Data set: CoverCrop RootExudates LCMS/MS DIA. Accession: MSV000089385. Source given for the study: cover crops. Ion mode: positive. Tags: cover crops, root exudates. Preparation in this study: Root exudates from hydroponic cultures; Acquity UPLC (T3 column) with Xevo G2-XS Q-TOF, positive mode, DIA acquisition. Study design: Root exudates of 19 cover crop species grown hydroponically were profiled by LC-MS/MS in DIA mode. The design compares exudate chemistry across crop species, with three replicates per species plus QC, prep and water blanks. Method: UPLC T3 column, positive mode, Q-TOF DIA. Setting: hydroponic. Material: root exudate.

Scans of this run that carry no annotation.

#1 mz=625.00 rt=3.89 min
peak_list = [
    (91.0544, 295),
    (107.0804, 310),
    (108.0815, 363),
    (109.0679, 306),
    (112.1125, 881),
    (115.0547, 266),
    (120.0810, 406),
    (121.0934, 361),
    (122.0966, 487),
    (123.0822, 570),
    (134.0968, 283),
    (135.0831, 291),
    (145.0622, 263),
    (150.0920, 483),
    (175.1155, 238),
    (177.0955, 358),
    (192.1029, 999),
    (320.2218, 636)
]

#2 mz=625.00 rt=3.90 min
peak_list = [
    (91.0544, 293),
    (107.0827, 218),
    (108.0811, 318),
    (109.0668, 249),
    (112.1126, 861),
    (115.0545, 226),
    (120.0810, 336),
    (122.0965, 462),
    (123.0822, 514),
    (128.0648, 224),
    (134.0607, 234),
    (134.0970, 238),
    (135.0820, 273),
    (145.0625, 229),
    (150.0923, 474),
    (177.0957, 324),
    (192.1026, 999),
    (320.2225, 603)
]

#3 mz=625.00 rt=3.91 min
peak_list = [
    (91.0546, 251),
    (105.0708, 185),
    (107.0754, 208),
    (108.0811, 306),
    (112.1123, 713),
    (115.0557, 228),
    (120.0811, 303),
    (122.0966, 434),
    (123.0826, 521),
    (134.0606, 234),
    (134.0966, 229),
    (135.0826, 250),
    (145.0614, 230),
    (149.0882, 310),
    (150.0921, 447),
    (177.0963, 306),
    (192.1026, 999),
    (320.2216, 572)
]

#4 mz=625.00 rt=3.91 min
peak_list = [
    (91.0545, 221),
    (108.0811, 267),
    (109.0670, 192),
    (112.1124, 713),
    (115.0546, 196),
    (120.0810, 239),
    (122.0966, 413),
    (123.0821, 431),
    (128.0636, 176),
    (134.0608, 205),
    (134.0966, 201),
    (135.0816, 203),
    (149.0869, 220),
    (150.0920, 455),
    (175.1144, 175),
    (177.0948, 247),
    (192.1024, 999),
    (320.2220, 542)
]

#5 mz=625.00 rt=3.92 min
peak_list = [
    (91.0547, 209),
    (108.0810, 272),
    (109.0663, 193),
    (112.1123, 650),
    (115.0548, 189),
    (120.0807, 220),
    (122.0965, 404),
    (123.0826, 443),
    (134.0608, 215),
    (134.0960, 180),
    (135.0813, 180),
    (145.0627, 190),
    (149.0877, 267),
    (150.0921, 443),
    (177.0952, 245),
    (184.0738, 165),
    (192.1026, 999),
    (320.2224, 520)
]

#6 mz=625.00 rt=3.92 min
peak_list = [
    (91.0543, 232),
    (107.0759, 214),
    (108.0812, 277),
    (109.0662, 182),
    (112.1124, 716),
    (115.0550, 189),
    (120.0808, 230),
    (122.0968, 409),
    (123.0816, 431),
    (134.0605, 214),
    (134.0962, 190),
    (135.0818, 196),
    (149.0875, 272),
    (150.0918, 450),
    (177.0964, 238),
    (184.0743, 187),
    (192.1023, 999),
    (320.2219, 537)
]

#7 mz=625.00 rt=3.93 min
peak_list = [
    (91.0544, 268),
    (108.0807, 260),
    (109.0663, 261),
    (112.1125, 933),
    (120.0809, 280),
    (122.0966, 414),
    (123.0816, 545),
    (128.0644, 224),
    (134.0606, 226),
    (134.0965, 233),
    (135.0812, 248),
    (150.0920, 500),
    (175.1141, 220),
    (177.0953, 315),
    (184.0744, 226),
    (192.1026, 999),
    (285.0774, 212),
    (320.2218, 634)
]

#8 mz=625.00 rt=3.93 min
peak_list = [
    (91.0547, 287),
    (108.0810, 240),
    (109.0668, 309),
    (112.1125, 999),
    (115.0553, 226),
    (120.0808, 285),
    (121.0911, 225),
    (122.0965, 324),
    (123.0819, 619),
    (128.0643, 222),
    (134.0965, 256),
    (135.0831, 268),
    (145.0624, 221),
    (150.0920, 366),
    (177.0955, 309),
    (184.0744, 229),
    (192.1025, 703),
    (320.2223, 612)
]

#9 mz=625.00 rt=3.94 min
peak_list = [
    (91.0545, 279),
    (109.0671, 341),
    (112.1124, 999),
    (115.0552, 235),
    (120.0807, 262),
    (122.0967, 285),
    (123.0817, 658),
    (128.0645, 208),
    (134.0965, 255),
    (135.0821, 240),
    (138.0925, 206),
    (145.0619, 221),
    (150.0926, 260),
    (177.0952, 325),
    (184.0744, 239),
    (192.1026, 398),
    (320.2221, 600),
    (521.2593, 220)
]

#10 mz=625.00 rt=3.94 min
peak_list = [
    (91.0544, 294),
    (109.0670, 357),
    (110.0970, 233),
    (112.1123, 999),
    (115.0553, 264),
    (120.0812, 284),
    (122.0965, 270),
    (123.0815, 685),
    (134.0967, 295),
    (145.0624, 239),
    (149.0973, 220),
    (177.0952, 371),
    (184.0740, 263),
    (192.1024, 234),
    (285.0765, 246),
    (320.2219, 713),
    (521.2576, 260),
    (619.4160, 235)
]

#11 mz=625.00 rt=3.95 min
peak_list = [
    (91.0544, 268),
    (109.0679, 358),
    (110.0970, 246),
    (112.1126, 993),
    (115.0550, 227),
    (120.0811, 277),
    (122.0968, 278),
    (123.0816, 652),
    (134.0967, 277),
    (145.0628, 237),
    (175.1135, 241),
    (177.0955, 335),
    (184.0739, 332),
    (238.1448, 237),
    (285.0768, 406),
    (320.2217, 999),
    (321.2238, 230),
    (521.2573, 314)
]

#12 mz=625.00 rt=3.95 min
peak_list = [
    (91.0546, 185),
    (104.1075, 175),
    (109.0681, 232),
    (110.0968, 200),
    (112.1125, 640),
    (115.0546, 151),
    (120.0814, 199),
    (122.0969, 165),
    (123.0817, 440),
    (134.0972, 174),
    (135.0822, 165),
    (177.0953, 210),
    (184.0742, 324),
    (238.1455, 203),
    (285.0767, 436),
    (320.2224, 999),
    (321.2247, 210),
    (521.2580, 221)
]

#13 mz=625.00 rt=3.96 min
peak_list = [
    (91.0547, 136),
    (104.1078, 138),
    (109.0664, 141),
    (110.0968, 186),
    (112.1125, 441),
    (120.0809, 141),
    (122.0961, 115),
    (123.0818, 321),
    (134.0973, 117),
    (135.0820, 114),
    (177.0961, 158),
    (184.0739, 224),
    (238.1445, 190),
    (285.0769, 383),
    (320.2229, 999),
    (321.2252, 215),
    (507.3146, 131),
    (521.2581, 152)
]

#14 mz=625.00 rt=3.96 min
peak_list = [
    (91.0546, 132),
    (104.1081, 118),
    (109.0677, 167),
    (110.0966, 182),
    (112.1124, 469),
    (115.0548, 111),
    (120.0812, 138),
    (122.0965, 119),
    (123.0815, 316),
    (128.0652, 110),
    (134.0968, 125),
    (177.0954, 159),
    (184.0740, 185),
    (238.1446, 207),
    (285.0767, 325),
    (320.2225, 999),
    (321.2252, 210),
    (507.3155, 161)
]

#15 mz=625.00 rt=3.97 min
peak_list = [
    (91.0547, 167),
    (109.0670, 244),
    (110.0967, 199),
    (112.1125, 657),
    (115.0551, 160),
    (120.0812, 191),
    (122.0963, 150),
    (123.0816, 445),
    (134.0966, 160),
    (135.0826, 160),
    (177.0952, 234),
    (184.0739, 191),
    (238.1443, 216),
    (285.0764, 286),
    (320.2223, 999),
    (321.2247, 206),
    (495.2430, 170),
    (507.3152, 217)
]

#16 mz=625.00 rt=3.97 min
peak_list = [
    (91.0546, 237),
    (109.0680, 330),
    (110.0972, 210),
    (112.1123, 999),
    (115.0545, 186),
    (120.0811, 249),
    (122.0968, 238),
    (123.0814, 579),
    (128.0646, 200),
    (134.0970, 228),
    (177.0955, 318),
    (184.0739, 198),
    (238.1445, 186),
    (285.0767, 186),
    (320.2222, 869),
    (481.2605, 218),
    (495.2412, 240),
    (507.3153, 324)
]

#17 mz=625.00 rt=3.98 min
peak_list = [
    (91.0545, 230),
    (109.0683, 303),
    (112.1123, 999),
    (115.0553, 188),
    (120.0809, 235),
    (122.0966, 232),
    (123.0819, 530),
    (134.0968, 212),
    (135.0821, 189),
    (149.0981, 182),
    (169.0864, 185),
    (177.0951, 290),
    (280.1916, 204),
    (320.2219, 455),
    (347.1692, 221),
    (481.2624, 474),
    (495.2425, 294),
    (507.3156, 300)
]

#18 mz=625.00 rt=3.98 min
peak_list = [
    (91.0541, 232),
    (109.0685, 315),
    (112.1124, 988),
    (115.0546, 208),
    (120.0809, 254),
    (121.0901, 241),
    (122.0966, 259),
    (123.0816, 520),
    (128.0653, 198),
    (134.0973, 207),
    (135.0831, 200),
    (177.0961, 260),
    (320.2213, 268),
    (347.1700, 250),
    (481.2624, 999),
    (482.2657, 211),
    (495.2421, 424),
    (507.3158, 267)
]

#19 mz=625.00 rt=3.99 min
peak_list = [
    (91.0549, 123),
    (109.0692, 172),
    (112.1124, 503),
    (115.0551, 106),
    (120.0807, 125),
    (121.0928, 169),
    (122.0968, 150),
    (123.0818, 271),
    (134.0964, 114),
    (145.0622, 111),
    (177.0956, 155),
    (333.1884, 115),
    (347.1678, 112),
    (481.2624, 999),
    (482.2665, 205),
    (495.2425, 272),
    (497.2379, 134),
    (507.3151, 140)
]

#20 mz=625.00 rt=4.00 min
peak_list = [
    (91.0544, 79),
    (109.0695, 107),
    (112.1124, 302),
    (115.0548, 76),
    (120.0814, 84),
    (121.0928, 104),
    (122.0966, 108),
    (123.0817, 159),
    (134.0966, 81),
    (135.0815, 69),
    (149.0974, 65),
    (177.0971, 108),
    (333.1896, 79),
    (481.2626, 999),
    (482.2659, 215),
    (495.2417, 173),
    (497.2375, 127),
    (507.3146, 93)
]

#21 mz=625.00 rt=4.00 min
peak_list = [
    (91.0546, 60),
    (112.1125, 216),
    (115.0557, 59),
    (120.0809, 67),
    (121.0918, 53),
    (122.0967, 79),
    (123.0818, 118),
    (128.0654, 54),
    (134.0970, 60),
    (135.0813, 46),
    (145.0618, 48),
    (177.0973, 77),
    (333.1891, 52),
    (481.2626, 999),
    (482.2662, 219),
    (495.2430, 129),
    (497.2375, 129),
    (507.3158, 92)
]

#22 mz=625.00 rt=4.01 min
peak_list = [
    (91.0547, 47),
    (109.0692, 53),
    (112.1125, 178),
    (115.0552, 49),
    (120.0809, 49),
    (121.0920, 63),
    (122.0968, 78),
    (123.0820, 93),
    (128.0649, 42),
    (134.0966, 49),
    (145.0619, 41),
    (177.0990, 58),
    (481.2624, 999),
    (482.2661, 213),
    (495.2421, 91),
    (497.2366, 121),
    (507.3156, 98),
    (619.4156, 43)
]

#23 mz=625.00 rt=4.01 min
peak_list = [
    (112.1123, 170),
    (115.0545, 41),
    (120.0808, 46),
    (121.0914, 49),
    (122.0963, 77),
    (123.0819, 85),
    (128.0646, 40),
    (134.0964, 42),
    (177.0975, 59),
    (363.1999, 41),
    (481.2621, 999),
    (482.2660, 212),
    (483.2678, 42),
    (495.2413, 77),
    (497.2368, 123),
    (507.3148, 94),
    (619.4150, 42)
]

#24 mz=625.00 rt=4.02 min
peak_list = [
    (91.0545, 40),
    (109.0687, 42),
    (112.1124, 166),
    (120.0812, 40),
    (121.0915, 50),
    (122.0963, 69),
    (123.0823, 82),
    (481.2625, 999),
    (482.2660, 206),
    (495.2422, 72),
    (497.2371, 125),
    (507.3147, 73),
    (619.4161, 42)
]

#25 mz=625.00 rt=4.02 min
peak_list = [
    (112.1125, 171),
    (120.0808, 40),
    (121.0920, 51),
    (122.0963, 78),
    (123.0821, 74),
    (133.0889, 43),
    (177.0980, 57),
    (481.2622, 999),
    (482.2661, 205),
    (495.2417, 66),
    (497.2369, 126),
    (507.3158, 63),
    (619.4164, 45)
]

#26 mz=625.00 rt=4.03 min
peak_list = [
    (91.0545, 41),
    (112.1126, 163),
    (115.0553, 44),
    (120.0812, 42),
    (122.0968, 76),
    (123.0820, 82),
    (177.0957, 45),
    (186.1281, 42),
    (481.2625, 999),
    (482.2665, 213),
    (495.2428, 65),
    (497.2369, 132),
    (507.3150, 59),
    (619.4156, 46)
]

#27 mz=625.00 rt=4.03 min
peak_list = [
    (109.0700, 45),
    (112.1123, 148),
    (122.0965, 70),
    (123.0818, 76),
    (177.0970, 47),
    (186.1275, 51),
    (481.2620, 999),
    (482.2658, 203),
    (483.2682, 40),
    (495.2415, 55),
    (497.2365, 124),
    (507.3155, 52)
]

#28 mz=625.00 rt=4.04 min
peak_list = [
    (112.1124, 103),
    (122.0967, 44),
    (123.0820, 54),
    (186.1281, 44),
    (481.2625, 999),
    (482.2661, 208),
    (497.2365, 125)
]

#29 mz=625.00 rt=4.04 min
peak_list = [
    (112.1123, 72),
    (133.0879, 43),
    (481.2619, 999),
    (482.2654, 214),
    (483.2672, 41),
    (497.2360, 132)
]

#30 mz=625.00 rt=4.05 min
peak_list = [
    (112.1123, 60),
    (481.2626, 999),
    (482.2672, 147),
    (495.2418, 45),
    (497.2361, 124)
]

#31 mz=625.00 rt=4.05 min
peak_list = [
    (112.1122, 83),
    (122.0965, 50),
    (481.2622, 999),
    (482.2657, 205),
    (495.2419, 65),
    (497.2365, 128)
]

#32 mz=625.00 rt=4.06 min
peak_list = [
    (103.0543, 67),
    (112.1125, 139),
    (122.0965, 96),
    (123.0826, 70),
    (128.0629, 45),
    (133.0887, 42),
    (177.0976, 47),
    (270.1498, 50),
    (481.2622, 999),
    (482.2662, 209),
    (483.2682, 43),
    (495.2418, 85),
    (497.2365, 129),
    (507.3147, 64)
]

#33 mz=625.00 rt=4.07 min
peak_list = [
    (91.0548, 82),
    (103.0547, 134),
    (112.1124, 305),
    (115.0548, 77),
    (120.0811, 77),
    (122.0969, 206),
    (123.0827, 157),
    (128.0628, 99),
    (134.0965, 71),
    (156.0804, 69),
    (177.0964, 93),
    (270.1497, 109),
    (481.2623, 999),
    (482.2659, 212),
    (495.2422, 105),
    (497.2367, 134),
    (507.3151, 167),
    (619.4160, 74)
]

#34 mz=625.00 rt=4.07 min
peak_list = [
    (91.0546, 206),
    (103.0546, 234),
    (112.1123, 837),
    (115.0548, 205),
    (120.0807, 201),
    (121.0910, 231),
    (122.0968, 421),
    (123.0825, 373),
    (128.0627, 254),
    (135.0823, 180),
    (156.0813, 195),
    (175.1143, 184),
    (177.0948, 226),
    (270.1493, 200),
    (481.2626, 999),
    (482.2663, 208),
    (507.3151, 375),
    (619.4148, 188)
]

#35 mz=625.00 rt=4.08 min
peak_list = [
    (91.0545, 240),
    (107.0845, 197),
    (109.0676, 239),
    (112.1123, 999),
    (115.0552, 242),
    (120.0813, 255),
    (121.0899, 236),
    (122.0966, 379),
    (123.0824, 474),
    (128.0626, 350),
    (129.0695, 217),
    (134.0968, 214),
    (135.0824, 220),
    (156.0817, 265),
    (177.0951, 250),
    (481.2629, 429),
    (507.3149, 300),
    (619.4153, 218)
]

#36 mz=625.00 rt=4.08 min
peak_list = [
    (91.0544, 224),
    (105.0702, 177),
    (109.0670, 214),
    (112.1123, 999),
    (115.0552, 215),
    (120.0809, 268),
    (121.0895, 202),
    (122.0963, 295),
    (123.0821, 458),
    (128.0620, 301),
    (129.0698, 185),
    (134.0965, 221),
    (135.0814, 186),
    (156.0816, 259),
    (175.1140, 174),
    (177.0957, 275),
    (336.2236, 221),
    (619.4153, 181)
]

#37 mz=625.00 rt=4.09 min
peak_list = [
    (91.0546, 244),
    (109.0669, 193),
    (112.1122, 999),
    (115.0543, 210),
    (120.0810, 232),
    (121.0929, 267),
    (122.0964, 229),
    (123.0823, 471),
    (128.0633, 294),
    (129.0694, 213),
    (134.0964, 196),
    (135.0815, 176),
    (145.0627, 170),
    (149.0986, 168),
    (156.0814, 240),
    (177.0955, 264),
    (336.2236, 226),
    (619.4153, 182)
]

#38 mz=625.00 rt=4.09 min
peak_list = [
    (91.0548, 256),
    (107.0847, 174),
    (109.0678, 221),
    (112.1123, 999),
    (115.0550, 238),
    (120.0810, 247),
    (122.0966, 240),
    (123.0820, 455),
    (128.0616, 374),
    (129.0689, 232),
    (134.0964, 200),
    (145.0618, 178),
    (149.0992, 173),
    (156.0803, 272),
    (177.0959, 255),
    (184.0743, 175),
    (336.2239, 189),
    (565.2850, 169)
]

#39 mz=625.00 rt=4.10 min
peak_list = [
    (91.0546, 231),
    (109.0691, 221),
    (112.1124, 999),
    (115.0548, 229),
    (120.0808, 242),
    (121.0889, 179),
    (122.0965, 252),
    (123.0820, 425),
    (128.0615, 430),
    (129.0688, 259),
    (130.0634, 176),
    (134.0966, 190),
    (135.0816, 188),
    (156.0811, 393),
    (175.1141, 177),
    (177.0958, 243),
    (184.0746, 172),
    (565.2828, 178)
]

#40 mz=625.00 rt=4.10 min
peak_list = [
    (91.0546, 257),
    (107.0848, 190),
    (109.0666, 208),
    (112.1122, 999),
    (115.0549, 271),
    (120.0808, 282),
    (122.0967, 262),
    (123.0822, 498),
    (128.0621, 523),
    (129.0691, 338),
    (134.0972, 204),
    (135.0808, 191),
    (137.0992, 179),
    (156.0808, 477),
    (177.0955, 261),
    (184.0739, 181),
    (229.0980, 220),
    (565.2833, 181)
]

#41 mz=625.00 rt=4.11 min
peak_list = [
    (91.0544, 264),
    (109.0666, 193),
    (112.1123, 999),
    (115.0549, 262),
    (120.0808, 263),
    (121.0926, 304),
    (122.0968, 253),
    (123.0816, 434),
    (128.0619, 504),
    (129.0690, 319),
    (134.0964, 196),
    (156.0811, 480),
    (177.0939, 244),
    (184.0738, 180),
    (229.0986, 235),
    (282.2425, 239),
    (565.2839, 206),
    (619.4151, 295)
]

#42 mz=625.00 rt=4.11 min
peak_list = [
    (91.0543, 260),
    (109.0676, 239),
    (112.1123, 999),
    (115.0548, 257),
    (120.0807, 289),
    (122.0966, 300),
    (123.0824, 502),
    (128.0622, 440),
    (129.0685, 274),
    (134.0968, 213),
    (135.0826, 235),
    (145.0623, 184),
    (156.0806, 338),
    (177.0953, 267),
    (184.0744, 199),
    (282.2424, 249),
    (565.2841, 219),
    (619.4142, 470)
]

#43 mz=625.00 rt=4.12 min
peak_list = [
    (91.0542, 246),
    (109.0680, 245),
    (112.1122, 999),
    (115.0543, 214),
    (120.0808, 283),
    (122.0963, 250),
    (123.0814, 437),
    (128.0622, 292),
    (130.0518, 244),
    (134.0969, 192),
    (135.0817, 213),
    (156.0812, 213),
    (177.0948, 240),
    (184.0738, 193),
    (212.1281, 244),
    (282.2422, 183),
    (565.2828, 217),
    (619.4146, 460)
]

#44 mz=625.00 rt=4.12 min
peak_list = [
    (91.0543, 240),
    (109.0664, 198),
    (112.1121, 999),
    (115.0546, 235),
    (120.0812, 301),
    (122.0962, 295),
    (123.0815, 465),
    (128.0625, 238),
    (130.0523, 372),
    (134.0964, 182),
    (137.0992, 208),
    (138.0923, 181),
    (175.1147, 179),
    (177.0949, 234),
    (184.0735, 230),
    (212.1292, 333),
    (565.2832, 279),
    (619.4147, 360)
]

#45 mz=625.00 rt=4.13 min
peak_list = [
    (91.0543, 271),
    (109.0678, 241),
    (112.1122, 999),
    (115.0548, 254),
    (120.0805, 306),
    (121.0904, 242),
    (122.0965, 343),
    (123.0815, 510),
    (128.0636, 238),
    (130.0520, 545),
    (134.0967, 238),
    (135.0825, 242),
    (138.0920, 210),
    (177.0951, 265),
    (184.0735, 342),
    (212.1289, 450),
    (565.2831, 400),
    (619.4148, 216)
]

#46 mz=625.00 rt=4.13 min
peak_list = [
    (91.0547, 307),
    (105.0703, 219),
    (109.0675, 256),
    (112.1122, 999),
    (115.0547, 256),
    (120.0810, 319),
    (122.0965, 357),
    (123.0817, 532),
    (128.0636, 220),
    (130.0512, 598),
    (134.0971, 256),
    (135.0826, 265),
    (138.0924, 246),
    (177.0954, 289),
    (184.0740, 389),
    (212.1288, 523),
    (277.1053, 250),
    (565.2833, 413)
]

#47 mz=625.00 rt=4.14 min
peak_list = [
    (91.0540, 307),
    (105.0701, 242),
    (109.0672, 275),
    (112.1120, 999),
    (115.0537, 225),
    (120.0807, 323),
    (122.0964, 372),
    (123.0813, 521),
    (128.0642, 233),
    (130.0511, 659),
    (134.0966, 274),
    (135.0821, 250),
    (175.1149, 273),
    (177.0952, 272),
    (184.0740, 310),
    (212.1284, 555),
    (277.1059, 293),
    (565.2833, 317)
]

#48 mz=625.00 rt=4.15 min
peak_list = [
    (91.0546, 300),
    (105.0701, 210),
    (109.0674, 274),
    (112.1122, 999),
    (115.0548, 253),
    (120.0808, 298),
    (121.0937, 333),
    (122.0965, 372),
    (123.0820, 558),
    (128.0632, 235),
    (130.0521, 689),
    (134.0969, 288),
    (135.0817, 231),
    (175.1151, 242),
    (177.0953, 294),
    (184.0738, 240),
    (212.1287, 563),
    (277.1055, 269)
]

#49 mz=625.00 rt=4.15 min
peak_list = [
    (91.0544, 305),
    (105.0702, 226),
    (109.0681, 276),
    (112.1122, 999),
    (115.0545, 247),
    (120.0808, 304),
    (121.0938, 384),
    (122.0965, 355),
    (123.0817, 596),
    (128.0639, 264),
    (130.0513, 760),
    (134.0966, 272),
    (135.0820, 255),
    (175.1139, 220),
    (177.0946, 299),
    (212.1282, 652),
    (277.1056, 230),
    (539.2687, 229)
]

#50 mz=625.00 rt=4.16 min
peak_list = [
    (91.0544, 294),
    (109.0677, 299),
    (112.1122, 999),
    (115.0545, 294),
    (120.0808, 324),
    (121.0897, 249),
    (122.0966, 379),
    (123.0817, 581),
    (128.0636, 279),
    (130.0512, 959),
    (134.0969, 241),
    (135.0819, 284),
    (145.0623, 216),
    (177.0957, 307),
    (212.1287, 838),
    (322.2372, 266),
    (525.2864, 261),
    (539.2668, 271)
]

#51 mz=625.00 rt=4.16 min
peak_list = [
    (91.0547, 260),
    (105.0700, 199),
    (109.0653, 204),
    (112.1122, 921),
    (115.0551, 270),
    (120.0810, 275),
    (122.0967, 323),
    (123.0818, 496),
    (128.0634, 243),
    (130.0509, 999),
    (134.0973, 249),
    (135.0819, 241),
    (177.0950, 296),
    (212.1285, 851),
    (277.1057, 183),
    (322.2368, 305),
    (525.2875, 639),
    (539.2687, 352)
]

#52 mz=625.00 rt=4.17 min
peak_list = [
    (91.0546, 179),
    (109.0677, 194),
    (112.1124, 706),
    (115.0551, 191),
    (120.0809, 189),
    (122.0970, 230),
    (123.0819, 370),
    (128.0640, 172),
    (130.0511, 715),
    (134.0963, 161),
    (135.0831, 195),
    (177.0958, 196),
    (212.1286, 613),
    (322.2376, 221),
    (525.2881, 999),
    (526.2917, 228),
    (539.2671, 302),
    (541.2637, 183)
]

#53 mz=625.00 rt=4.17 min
peak_list = [
    (91.0543, 101),
    (105.0702, 84),
    (109.0674, 112),
    (112.1123, 386),
    (115.0548, 119),
    (120.0805, 115),
    (122.0963, 107),
    (123.0816, 200),
    (128.0642, 95),
    (130.0511, 296),
    (135.0834, 108),
    (177.0946, 115),
    (212.1287, 257),
    (322.2379, 91),
    (525.2877, 999),
    (526.2903, 246),
    (539.2677, 231),
    (541.2630, 170)
]

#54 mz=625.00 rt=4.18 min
peak_list = [
    (91.0546, 67),
    (109.0659, 60),
    (112.1124, 260),
    (115.0545, 67),
    (120.0807, 90),
    (121.0943, 86),
    (123.0816, 131),
    (128.0637, 64),
    (130.0518, 121),
    (134.0966, 58),
    (135.0820, 64),
    (137.0980, 57),
    (177.0950, 73),
    (212.1288, 109),
    (525.2880, 999),
    (526.2913, 230),
    (539.2676, 152),
    (541.2631, 159)
]

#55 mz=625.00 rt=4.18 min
peak_list = [
    (91.0545, 51),
    (105.0706, 42),
    (109.0675, 62),
    (112.1124, 203),
    (115.0547, 54),
    (120.0808, 78),
    (122.0961, 45),
    (123.0818, 105),
    (128.0650, 52),
    (135.0819, 46),
    (177.0973, 70),
    (212.1279, 51),
    (293.1364, 48),
    (525.2881, 999),
    (526.2917, 227),
    (527.2936, 48),
    (539.2675, 103),
    (541.2626, 151)
]

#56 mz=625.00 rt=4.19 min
peak_list = [
    (91.0545, 45),
    (109.0660, 48),
    (112.1123, 170),
    (120.0809, 75),
    (123.0814, 90),
    (177.0981, 63),
    (293.1370, 46),
    (525.2883, 999),
    (526.2919, 226),
    (527.2936, 53),
    (539.2678, 81),
    (541.2629, 157)
]

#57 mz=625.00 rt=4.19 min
peak_list = [
    (91.0544, 41),
    (109.0665, 45),
    (112.1122, 153),
    (120.0807, 71),
    (123.0813, 84),
    (177.0990, 52),
    (293.1360, 47),
    (525.2877, 999),
    (526.2911, 225),
    (527.2926, 49),
    (539.2674, 75),
    (541.2620, 155)
]

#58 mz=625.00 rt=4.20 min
peak_list = [
    (91.0548, 41),
    (109.0679, 54),
    (112.1126, 160),
    (120.0812, 75),
    (121.0902, 40),
    (123.0814, 80),
    (133.0906, 48),
    (177.0968, 51),
    (293.1374, 45),
    (525.2886, 999),
    (526.2916, 226),
    (527.2938, 47),
    (539.2692, 71),
    (541.2629, 153)
]

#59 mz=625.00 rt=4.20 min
peak_list = [
    (91.0543, 43),
    (109.0663, 46),
    (112.1124, 164),
    (115.0547, 44),
    (120.0812, 87),
    (123.0818, 84),
    (137.1025, 50),
    (177.0966, 52),
    (293.1367, 44),
    (525.2884, 999),
    (526.2921, 232),
    (527.2941, 49),
    (539.2689, 70),
    (541.2626, 160)
]

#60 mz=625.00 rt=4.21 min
peak_list = [
    (109.0680, 47),
    (112.1123, 138),
    (120.0810, 77),
    (123.0817, 71),
    (137.1028, 43),
    (177.0967, 40),
    (525.2886, 999),
    (526.2922, 223),
    (527.2936, 42),
    (539.2678, 52),
    (541.2631, 151)
]
